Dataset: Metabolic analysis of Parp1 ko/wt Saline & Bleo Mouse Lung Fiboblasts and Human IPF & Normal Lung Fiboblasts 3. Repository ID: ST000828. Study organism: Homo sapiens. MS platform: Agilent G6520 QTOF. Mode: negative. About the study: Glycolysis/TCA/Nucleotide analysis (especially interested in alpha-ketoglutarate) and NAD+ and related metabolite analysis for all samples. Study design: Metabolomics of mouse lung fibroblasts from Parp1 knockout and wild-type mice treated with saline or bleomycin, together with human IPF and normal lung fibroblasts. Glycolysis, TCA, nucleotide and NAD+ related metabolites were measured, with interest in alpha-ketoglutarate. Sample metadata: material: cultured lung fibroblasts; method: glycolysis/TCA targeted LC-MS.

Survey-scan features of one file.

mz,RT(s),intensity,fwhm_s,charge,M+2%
441.331,481,9.6e2,13,-,-
357.933,481,7.1e2,13,-,-
138.019,482,9.3e2,73,-,-
603.957,482,7.3e2,106,-,-
211.066,482,5.8e2,9,-,-
858.972,482,4.9e2,16,-,-
999.016,483,7.3e2,50,-,-
757.977,483,6.3e2,7,-,-
227.124,483,6.2e2,12,-,-
347.005,483,6.0e2,6,-,-
230.985,483,4.9e2,16,-,-
263.054,484,1.2e3,46,-,-
223.023,484,7.1e2,40,-,-
796.021,485,6.9e2,60,-,-
387.015,485,4.9e2,12,-,-
417.072,486,7.9e2,41,-,-
272.182,486,5.6e2,9,-,-
1005.001,486,5.4e2,12,-,-
286.915,486,4.8e2,10,-,-
158.082,487,6.0e2,38,-,-
177.040,488,7.4e2,22,-,-
311.165,488,4.8e2,15,-,-
130.992,489,6.5e2,38,-,-
256.994,489,5.5e2,4,-,-
606.995,490,5.0e2,14,-,-
1008.011,491,9.2e2,7,-,-
235.182,491,7.7e2,12,-,-
332.915,491,5.7e2,34,-,-
380.986,491,4.8e2,11,-,-
121.030,492,1.2e3,12,-,-
235.179,492,8.7e2,24,-,-
312.909,492,8.1e2,10,-,-
249.972,492,6.4e2,18,-,-
142.019,492,6.1e2,30,-,-
271.084,492,5.0e2,9,-,-
232.924,493,1.1e3,73,-,-
131.072,493,5.5e2,16,-,-
288.905,493,5.2e2,6,-,-
982.298,494,6.1e2,11,-,-
757.975,494,5.7e2,12,-,-
121.032,495,1.2e3,44,-,-
173.958,495,5.4e2,15,-,-
314.905,495,4.8e2,16,-,-
303.231,495,4.8e2,49,-,-
209.067,496,1.1e3,7,-,-
381.092,496,6.8e2,5,-,-
194.910,497,5.9e2,7,-,-
388.816,497,5.7e2,62,-,-
298.995,499,8.8e2,11,-,-
1036.062,499,5.6e2,56,-,-
183.004,500,7.4e2,44,-,-
593.975,500,6.0e2,30,-,-
176.990,500,5.9e2,7,-,-
316.063,500,5.1e2,11,-,-
265.146,500,5.0e2,22,-,-
269.246,501,6.1e2,5,-,-
305.246,502,5.7e2,35,-,-
325.018,502,5.7e2,9,-,-
381.085,503,6.2e2,14,-,-
258.169,504,7.2e2,9,-,-
199.166,504,6.3e2,9,-,-
1007.999,505,1.2e3,10,-,-
693.965,505,8.6e2,13,-,-
312.905,505,8.4e2,17,-,-
345.089,505,6.0e2,31,-,-
116.074,505,5.2e2,24,-,-
469.946,505,5.2e2,12,-,-
177.040,506,8.2e2,8,-,-
211.063,506,5.2e2,18,-,-
909.056,506,4.8e2,27,-,-
281.248,507,1.2e3,123,-,-
235.180,507,9.5e2,51,-,-
130.086,507,5.3e2,9,-,-
262.064,508,5.1e2,19,-,-
209.067,509,9.9e2,10,-,-
347.010,509,8.0e2,42,-,-
316.066,509,5.5e2,25,-,-
1034.987,509,5.0e2,28,-,-
258.172,510,7.8e2,12,-,-
180.995,510,4.9e2,15,-,-
181.001,511,5.1e2,9,-,-
174.990,512,8.7e2,25,-,-
1007.998,512,8.0e2,4,-,-
305.020,512,7.8e2,13,-,-
185.152,512,6.1e2,15,-,-
332.918,512,5.1e2,12,-,-
173.958,512,5.0e2,15,-,-
199.169,514,7.4e2,26,-,-
969.000,515,8.8e2,47,-,-
293.176,517,6.4e2,35,-,-
150.933,518,6.5e2,26,-,-
209.069,519,5.6e2,10,-,-
130.089,519,5.0e2,10,-,-
380.993,519,4.9e2,18,-,-
435.082,520,1.0e3,58,-,-
299.005,520,7.6e2,17,-,-
176.989,520,7.1e2,10,-,-
345.083,520,6.3e2,12,-,-
286.102,522,5.1e2,20,-,-
984.983,522,4.9e2,10,-,-
757.980,522,4.8e2,26,-,-
171.101,523,1.1e3,88,-,-
136.936,523,5.3e2,39,-,-
274.050,525,1.2e3,53,-,-
429.257,525,6.9e2,18,-,-
332.912,525,5.4e2,14,-,-
305.022,526,1.0e3,10,-,-
417.073,526,8.6e2,17,-,-
299.001,526,7.4e2,9,-,-
279.231,527,6.1e2,10,-,-
250.037,527,5.1e2,19,-,-
199.173,528,6.5e2,10,-,-
982.310,529,6.7e2,5,-,-
130.086,530,7.8e2,6,-,-
340.992,531,6.9e2,22,-,-
211.063,531,5.0e2,20,-,-
129.093,532,7.6e2,14,-,-
999.015,532,6.0e2,74,-,-
269.241,532,5.9e2,7,-,-
1034.992,532,5.3e2,23,-,-
223.023,533,7.4e2,13,-,-
603.959,533,6.5e2,30,-,-
157.086,534,5.4e2,12,-,-
142.019,535,1.0e3,17,-,-
209.065,535,8.3e2,14,-,-
271.084,535,6.5e2,43,-,-
130.992,535,5.5e2,17,-,-
274.052,536,6.2e2,11,-,-
257.927,536,4.9e2,9,-,-
176.986,537,1.1e3,13,-,-
223.018,538,7.7e2,17,-,-
357.931,539,6.2e2,27,-,-
941.002,539,5.8e2,25,-,-
116.973,540,9.5e2,11,-,-
316.062,540,5.9e2,10,-,-
229.159,541,1.0e3,13,-,-
263.051,541,9.7e2,26,-,-
264.137,541,8.9e2,14,-,-
262.062,541,6.0e2,16,-,-
332.911,541,5.6e2,15,-,-
271.154,541,5.4e2,10,-,-
176.984,542,8.7e2,7,-,-
77.040,543,1.3e3,18,-,-
113.021,543,5.3e2,57,-,-
185.153,544,5.7e2,36,-,-
235.178,545,9.4e2,12,-,-
194.906,547,9.9e2,28,-,-
325.018,547,6.9e2,22,-,-
293.174,547,5.2e2,5,-,-
1036.069,547,5.1e2,25,-,-
183.002,547,5.1e2,7,-,-
299.002,548,9.8e2,15,-,-
201.033,548,6.4e2,9,-,-
173.956,548,5.9e2,20,-,-
274.052,549,1.1e3,10,-,-
130.086,550,8.0e2,12,-,-
387.013,550,6.6e2,24,-,-
968.998,550,6.6e2,52,-,-
1043.036,550,6.2e2,42,-,-
208.073,552,1.0e3,7,-,-
124.007,552,8.7e2,24,-,-
357.926,552,6.4e2,10,-,-
293.180,552,5.3e2,6,-,-
941.004,553,5.7e2,35,-,-
116.073,553,5.3e2,34,-,-
345.088,554,6.8e2,31,-,-
177.036,556,6.2e2,8,-,-
249.972,556,4.8e2,26,-,-
209.932,557,5.3e2,29,-,-
209.066,558,7.7e2,28,-,-
330.918,560,1.1e3,128,-,-
263.054,560,8.9e2,23,-,-
122.030,560,5.5e2,7,-,-
281.248,561,1.1e3,39,-,-
187.098,561,5.9e2,26,-,-
329.094,561,5.3e2,13,-,-
293.175,561,5.1e2,6,-,-
286.909,562,1.0e3,51,-,-
1080.013,563,5.8e2,23,-,-
1034.981,563,4.9e2,19,-,-
345.090,564,8.0e2,15,-,-
305.017,564,7.8e2,36,-,-
242.177,565,8.7e2,8,-,-
325.016,565,6.4e2,31,-,-
305.023,566,7.9e2,28,-,-
129.090,567,9.9e2,73,-,-
435.080,567,9.7e2,23,-,-
340.992,567,5.2e2,11,-,-
269.246,568,7.7e2,25,-,-
249.974,568,7.5e2,30,-,-
1008.002,569,8.3e2,32,-,-
211.064,569,6.4e2,25,-,-
245.044,570,1.3e3,9,-,-
274.053,570,1.1e3,17,-,-
199.170,570,6.7e2,26,-,-
994.029,570,5.3e2,33,-,-
116.072,570,5.2e2,26,-,-
225.077,572,6.3e2,7,-,-
1005.006,573,6.5e2,81,-,-
312.904,574,8.4e2,18,-,-
